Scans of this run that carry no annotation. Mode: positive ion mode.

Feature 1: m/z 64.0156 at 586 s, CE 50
51.2579(98)
54.1303(100)

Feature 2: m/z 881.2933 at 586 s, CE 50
160.4593(97)
188.6924(92)
223.2186(100)
357.4828(92)

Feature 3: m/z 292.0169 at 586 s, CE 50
60.3395(36)
170.0158(41)
262.0075(100)

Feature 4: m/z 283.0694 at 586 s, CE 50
70.0650(3)
84.0806(3)
88.0755(5)
112.0994(2)
131.1178(13)
143.1180(2)
152.0372(4)
239.1059(100)
283.0694(5)

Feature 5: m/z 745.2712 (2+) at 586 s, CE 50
154.3116(19)
175.0882(15)
260.3711(16)
261.0878(100)
277.0625(37)
378.8839(16)
592.7109(16)
855.9568(18)
886.3208(16)
1169.4816(19)

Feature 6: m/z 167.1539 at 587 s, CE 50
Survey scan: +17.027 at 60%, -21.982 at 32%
84.9597(26)
167.1542(100)

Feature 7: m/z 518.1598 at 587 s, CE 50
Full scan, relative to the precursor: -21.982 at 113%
195.9372(100)
269.2516(76)
280.0597(88)
394.4099(94)

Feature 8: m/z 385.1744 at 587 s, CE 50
53.9456(13)
71.4414(14)
80.6642(12)
83.7029(15)
156.2414(12)
169.4745(14)
239.1058(100)
242.7617(13)

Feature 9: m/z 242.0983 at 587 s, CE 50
70.0653(64)
71.0685(57)
85.0844(41)
88.0759(75)
89.0791(74)
131.1178(61)
132.1214(100)
154.0327(30)

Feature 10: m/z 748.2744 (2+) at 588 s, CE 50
182.5891(43)
228.4216(89)
261.0885(100)
283.0710(88)
640.0405(48)
1135.4204(54)

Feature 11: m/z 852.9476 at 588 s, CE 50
116.2235(76)
118.1911(88)
119.6375(77)
240.6093(85)
312.4254(78)
354.0060(93)
370.5534(100)
413.6286(83)

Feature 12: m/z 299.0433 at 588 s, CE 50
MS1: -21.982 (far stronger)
59.0604(65)
187.0141(48)
237.1856(52)
299.0469(100)

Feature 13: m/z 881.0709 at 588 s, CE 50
112.3454(80)
182.5094(97)
365.9736(100)
774.4661(93)

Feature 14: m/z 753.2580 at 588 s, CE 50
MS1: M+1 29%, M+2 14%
186.9719(9)
266.8763(9)
277.0616(100)
515.1512(15)

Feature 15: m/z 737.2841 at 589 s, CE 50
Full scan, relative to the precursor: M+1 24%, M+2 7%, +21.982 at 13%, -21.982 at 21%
115.1732(5)
144.4574(6)
228.4321(9)
261.0876(100)

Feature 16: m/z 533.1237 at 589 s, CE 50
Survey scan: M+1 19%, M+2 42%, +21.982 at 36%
62.2752(22)
94.7226(21)
158.4184(24)
194.9372(24)
295.0258(100)
326.4201(24)
422.9510(22)

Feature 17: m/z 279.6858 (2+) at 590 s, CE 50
78.0481(13)
84.0810(38)
94.1495(14)
120.0806(23)
183.1493(25)
206.1530(23)
264.5449(16)
279.6872(100)
424.5116(15)
425.2886(13)

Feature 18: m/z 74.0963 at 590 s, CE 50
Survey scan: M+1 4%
46.0651(10)
74.0964(100)

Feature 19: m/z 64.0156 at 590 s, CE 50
59.5152(100)

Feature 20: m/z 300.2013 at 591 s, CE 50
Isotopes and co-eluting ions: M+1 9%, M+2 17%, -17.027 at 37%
58.5609(100)
151.2514(81)
192.6131(76)

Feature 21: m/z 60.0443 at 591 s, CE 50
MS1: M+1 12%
42.0337(3)
43.0178(34)
44.5710(1)
51.3137(1)
52.2693(1)
60.0443(100)

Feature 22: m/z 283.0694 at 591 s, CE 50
59.0781(6)
89.0600(7)
131.1183(14)
239.1066(100)
283.0701(16)

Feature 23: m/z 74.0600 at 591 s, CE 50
46.0651(100)
74.0603(7)

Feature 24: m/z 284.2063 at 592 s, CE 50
84.5245(28)
135.4408(31)
239.1063(100)
240.1099(54)

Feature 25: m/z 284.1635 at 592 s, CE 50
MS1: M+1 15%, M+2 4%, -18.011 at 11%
85.9461(42)
89.0596(42)
236.9796(47)
238.1412(44)
239.1057(100)
241.8559(39)

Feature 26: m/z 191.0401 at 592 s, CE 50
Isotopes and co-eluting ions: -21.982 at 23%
53.1034(38)
64.7936(41)
94.4015(47)
101.9750(41)
191.0405(100)

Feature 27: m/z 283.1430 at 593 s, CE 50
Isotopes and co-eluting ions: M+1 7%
55.9202(27)
138.8813(28)
239.1069(100)

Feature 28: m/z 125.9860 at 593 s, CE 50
50.7352(14)
54.7816(16)
62.3444(15)
80.0498(17)
108.0446(100)

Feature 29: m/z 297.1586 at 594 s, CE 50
51.4514(52)
59.0603(100)
123.8906(45)
230.5725(54)

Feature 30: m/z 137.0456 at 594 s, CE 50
65.3421(10)
65.6618(10)
73.8756(8)
84.1739(7)
94.8256(8)
137.0460(100)

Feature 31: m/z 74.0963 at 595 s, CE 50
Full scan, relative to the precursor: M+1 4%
46.0650(11)
74.0963(100)

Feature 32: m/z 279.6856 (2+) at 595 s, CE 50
70.0652(20)
71.8366(17)
77.7276(19)
78.0541(19)
84.0808(23)
91.0378(16)
120.0809(33)
206.1520(38)
279.6851(100)
292.2252(16)

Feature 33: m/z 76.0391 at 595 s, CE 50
76.0393(100)

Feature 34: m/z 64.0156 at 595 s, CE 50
41.8991(86)
43.9962(89)
57.4528(87)
58.6202(100)

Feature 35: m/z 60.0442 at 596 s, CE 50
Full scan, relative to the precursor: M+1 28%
42.0337(3)
43.0178(37)
45.5506(1)
56.8130(1)
60.0443(100)

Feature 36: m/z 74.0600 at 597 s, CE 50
46.0651(100)
74.0601(7)

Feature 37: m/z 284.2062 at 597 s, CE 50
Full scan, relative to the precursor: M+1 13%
61.9792(100)
63.9725(86)
217.0573(84)
254.2162(94)

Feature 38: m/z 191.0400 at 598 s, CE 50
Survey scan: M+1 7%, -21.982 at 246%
44.2957(8)
68.1823(8)
85.1358(8)
125.1771(8)
191.0403(100)

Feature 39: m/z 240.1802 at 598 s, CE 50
51.5400(100)
63.3200(90)
67.1333(88)
68.4553(98)
74.0808(89)
112.7698(99)
155.0565(99)

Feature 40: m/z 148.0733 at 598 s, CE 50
57.0528(4)
84.0442(40)
85.0476(100)
102.0746(3)
103.0584(3)
130.0497(4)
131.0534(53)

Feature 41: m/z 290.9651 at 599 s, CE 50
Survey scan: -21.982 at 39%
68.8128(79)
77.7372(95)
97.0913(81)
104.1920(73)
107.4552(90)
124.5219(70)
136.3737(75)
165.2334(100)
277.9168(83)

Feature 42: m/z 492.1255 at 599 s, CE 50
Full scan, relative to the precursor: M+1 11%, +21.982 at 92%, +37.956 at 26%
205.1084(83)
217.8113(68)
247.0532(77)
465.9969(100)

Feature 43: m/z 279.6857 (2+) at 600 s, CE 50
67.4847(20)
79.9454(19)
120.0813(30)
138.4973(17)
183.0589(20)
183.1500(20)
206.1522(35)
279.6857(100)
372.8468(22)
396.0373(19)

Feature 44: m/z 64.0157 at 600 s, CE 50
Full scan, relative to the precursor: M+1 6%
46.1780(88)
48.4994(100)

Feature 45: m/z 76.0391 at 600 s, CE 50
46.6487(55)
76.0394(100)

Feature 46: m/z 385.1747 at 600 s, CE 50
128.9178(40)
130.9414(36)
159.2058(44)
239.1064(100)

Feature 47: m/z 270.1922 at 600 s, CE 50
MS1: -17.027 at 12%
56.2529(84)
60.2783(99)
62.6400(98)
68.5864(97)
120.3611(100)
195.8173(99)

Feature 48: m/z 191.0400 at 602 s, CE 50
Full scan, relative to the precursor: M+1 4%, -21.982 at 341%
55.0604(15)
136.0789(16)
173.0293(18)
191.0402(100)

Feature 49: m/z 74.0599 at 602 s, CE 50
46.0651(100)
74.0602(7)

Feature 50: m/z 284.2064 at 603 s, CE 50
58.0439(91)
155.0194(94)
237.2827(100)
241.7918(84)

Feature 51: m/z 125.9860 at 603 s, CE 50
68.6560(14)
108.0441(100)

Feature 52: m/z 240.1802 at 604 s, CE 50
62.7281(89)
63.3246(94)
67.7080(97)
71.2020(96)
85.4248(100)

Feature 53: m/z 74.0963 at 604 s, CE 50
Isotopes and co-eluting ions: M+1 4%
46.0651(10)
74.0964(100)

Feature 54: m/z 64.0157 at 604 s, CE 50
42.5827(85)
46.2465(86)
46.3975(86)
46.9553(100)
47.8497(81)
52.0480(90)
54.8185(82)
55.2336(85)
57.2549(80)
59.6810(81)

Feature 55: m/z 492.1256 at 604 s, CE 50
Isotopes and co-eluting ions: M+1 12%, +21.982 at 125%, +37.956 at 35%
74.3527(81)
127.3912(73)
146.5914(91)
158.8890(83)
228.4156(85)
365.2404(91)
487.0636(100)

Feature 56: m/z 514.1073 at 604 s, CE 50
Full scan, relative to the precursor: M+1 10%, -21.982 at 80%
56.0891(83)
68.4415(93)
74.2356(95)
76.2586(91)
95.5088(83)
102.6329(86)
135.4644(92)
141.0579(89)
368.0968(100)

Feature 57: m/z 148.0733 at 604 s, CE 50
56.0497(3)
57.0530(4)
84.0442(37)
85.0476(100)
126.0703(3)
130.0501(3)
131.0537(48)

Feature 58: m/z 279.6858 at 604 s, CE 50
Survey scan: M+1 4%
53.9561(37)
58.0652(100)
70.0649(46)
84.0811(54)
206.1526(70)

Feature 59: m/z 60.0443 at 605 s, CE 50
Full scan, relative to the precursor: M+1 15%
42.0337(3)
43.0178(35)
52.4429(1)
60.0443(100)

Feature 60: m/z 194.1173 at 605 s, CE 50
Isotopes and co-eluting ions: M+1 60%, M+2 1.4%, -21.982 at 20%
58.0652(37)
79.9335(7)
107.0494(28)
135.0438(100)
194.1173(59)

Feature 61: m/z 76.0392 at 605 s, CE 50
52.0012(73)
76.0393(100)

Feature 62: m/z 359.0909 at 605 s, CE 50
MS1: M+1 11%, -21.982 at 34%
50.0312(19)
56.8805(20)
65.1753(21)
165.2413(19)
191.0400(100)
291.0092(20)

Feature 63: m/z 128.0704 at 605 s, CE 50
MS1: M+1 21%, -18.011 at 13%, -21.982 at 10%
49.9980(12)
82.0652(65)
128.0705(100)

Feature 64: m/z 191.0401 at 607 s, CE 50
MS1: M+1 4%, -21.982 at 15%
56.0762(24)
60.0809(47)
147.1118(25)
191.0405(100)

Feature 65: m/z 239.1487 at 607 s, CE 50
70.0649(49)
88.0754(60)
89.0600(90)
112.0990(43)
131.1183(100)
152.0373(34)

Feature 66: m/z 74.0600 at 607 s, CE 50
46.0651(100)
74.0601(5)

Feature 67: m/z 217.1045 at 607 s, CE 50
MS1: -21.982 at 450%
48.9379(76)
49.1512(68)
52.1525(61)
54.5944(73)
90.5439(72)
102.3851(76)
150.1658(65)
217.1056(100)

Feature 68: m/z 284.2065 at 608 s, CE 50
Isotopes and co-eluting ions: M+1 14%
73.1507(65)
81.0147(73)
86.0962(100)
127.9321(82)
170.6512(70)

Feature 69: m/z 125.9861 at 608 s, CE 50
80.0494(14)
84.9602(15)
106.9651(15)
108.0440(100)

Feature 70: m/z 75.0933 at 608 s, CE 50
42.5126(26)
46.0650(100)
47.0685(73)
70.2906(25)

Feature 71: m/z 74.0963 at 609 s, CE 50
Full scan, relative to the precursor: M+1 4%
46.0651(11)
74.0964(100)

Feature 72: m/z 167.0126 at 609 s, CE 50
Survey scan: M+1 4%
47.7078(14)
84.9596(100)
84.9654(14)
86.3548(18)
88.4256(15)
109.3100(15)
112.2900(16)
123.7071(13)
125.3521(15)

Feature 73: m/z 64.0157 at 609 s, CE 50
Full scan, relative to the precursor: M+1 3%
40.4191(87)
41.6836(93)
43.1935(86)
49.5143(87)
50.2850(87)
51.1456(96)
53.9127(100)
54.3688(90)
57.3271(93)
58.4997(91)

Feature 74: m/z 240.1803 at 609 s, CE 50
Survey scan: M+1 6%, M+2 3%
99.3634(84)
120.1706(87)
188.6400(76)
207.9731(100)

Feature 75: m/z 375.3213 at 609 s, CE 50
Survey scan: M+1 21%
60.7723(88)
69.3508(73)
101.6984(82)
140.8372(78)
151.4872(90)
227.7079(92)
326.1071(100)

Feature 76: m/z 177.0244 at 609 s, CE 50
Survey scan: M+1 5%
124.0216(73)
137.1550(92)
159.9969(88)
177.0257(100)

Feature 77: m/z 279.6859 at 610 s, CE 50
58.0651(100)
102.9209(69)
215.1990(75)
221.0174(92)

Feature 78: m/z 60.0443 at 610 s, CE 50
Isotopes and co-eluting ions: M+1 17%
42.0338(3)
43.0178(35)
56.6470(1)
60.0444(100)

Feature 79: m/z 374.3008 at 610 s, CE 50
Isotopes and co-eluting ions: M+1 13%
50.4707(73)
57.6388(83)
57.6430(82)
203.7191(100)

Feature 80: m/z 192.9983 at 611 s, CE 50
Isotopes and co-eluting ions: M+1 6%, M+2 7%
46.3235(82)
49.4371(76)
65.5542(100)
93.3482(83)

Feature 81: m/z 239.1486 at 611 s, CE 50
57.9558(29)
70.0652(43)
88.0760(41)
89.0598(100)
131.1178(84)
152.0376(42)

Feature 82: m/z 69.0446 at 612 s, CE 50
41.9656(13)
69.0448(100)

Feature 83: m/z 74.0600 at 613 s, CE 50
46.0651(100)
74.0601(5)

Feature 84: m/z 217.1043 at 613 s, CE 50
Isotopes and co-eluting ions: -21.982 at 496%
61.3046(74)
196.0675(68)
217.1050(100)

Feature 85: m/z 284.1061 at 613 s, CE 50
64.8914(64)
101.0405(69)
124.9995(76)
184.0731(100)

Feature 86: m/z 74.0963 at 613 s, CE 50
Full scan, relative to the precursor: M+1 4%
46.0651(11)
74.0964(100)

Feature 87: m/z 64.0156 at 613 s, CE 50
42.5768(85)
43.7217(87)
44.0655(82)
44.1578(87)
50.3801(100)
52.3075(84)
53.2670(83)
54.9054(85)
57.0539(87)
59.8500(95)

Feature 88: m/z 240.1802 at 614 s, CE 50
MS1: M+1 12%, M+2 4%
79.5875(96)
88.9085(94)
92.2514(96)
137.2073(90)
198.0627(100)

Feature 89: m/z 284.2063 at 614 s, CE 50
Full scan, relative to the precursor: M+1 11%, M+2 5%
73.0661(44)
83.0977(45)
86.0964(100)
125.0001(83)

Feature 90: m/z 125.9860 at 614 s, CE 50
64.9642(17)
84.9597(22)
108.0440(100)

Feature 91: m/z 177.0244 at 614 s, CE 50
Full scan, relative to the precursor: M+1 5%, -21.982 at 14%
42.8568(31)
43.6378(34)
65.4774(31)
75.4742(53)
94.5690(34)
94.7079(47)
97.6412(38)
152.1778(37)
159.9984(80)
177.0247(100)

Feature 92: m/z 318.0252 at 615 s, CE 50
55.0367(100)
174.0674(85)
184.8948(96)
310.7376(96)

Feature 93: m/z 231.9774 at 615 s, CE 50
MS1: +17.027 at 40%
55.2110(94)
66.4367(79)
80.4378(85)
94.7988(85)
110.7599(73)
117.7082(70)
143.0265(77)
193.8463(100)

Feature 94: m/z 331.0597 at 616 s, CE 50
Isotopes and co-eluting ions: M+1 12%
66.0389(38)
150.1000(42)
177.0262(100)
213.9390(44)
272.2143(40)

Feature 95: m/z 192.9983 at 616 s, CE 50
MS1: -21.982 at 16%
80.0737(97)
126.8924(100)
146.1599(97)
185.1774(92)

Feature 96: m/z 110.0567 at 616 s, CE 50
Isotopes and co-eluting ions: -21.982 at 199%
57.0379(9)
63.0481(100)
72.9821(8)
110.0598(32)

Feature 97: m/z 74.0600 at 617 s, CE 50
46.0651(100)
74.0601(6)

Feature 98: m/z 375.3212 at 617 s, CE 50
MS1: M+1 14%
53.3888(72)
59.4899(100)
125.3083(84)
235.9778(84)

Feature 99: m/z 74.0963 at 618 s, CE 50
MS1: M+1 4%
46.0651(10)
74.0964(100)

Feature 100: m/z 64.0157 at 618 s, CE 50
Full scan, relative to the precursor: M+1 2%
42.8428(88)
46.3109(78)
46.9939(86)
47.5682(79)
56.0599(80)
56.6860(77)
57.8270(93)
57.8968(79)
60.3923(80)
60.6903(100)

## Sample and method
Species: Homo sapiens (uninfected)
Mass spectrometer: Thermo Orbitrap Exploris 240
Material: red blood cells
Time: 12 h
Health: uninfected
Dose: 41 µM
Run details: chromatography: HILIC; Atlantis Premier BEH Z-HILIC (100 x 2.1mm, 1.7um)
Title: A Metabolite-Based Resistance Mechanism Against Malaria
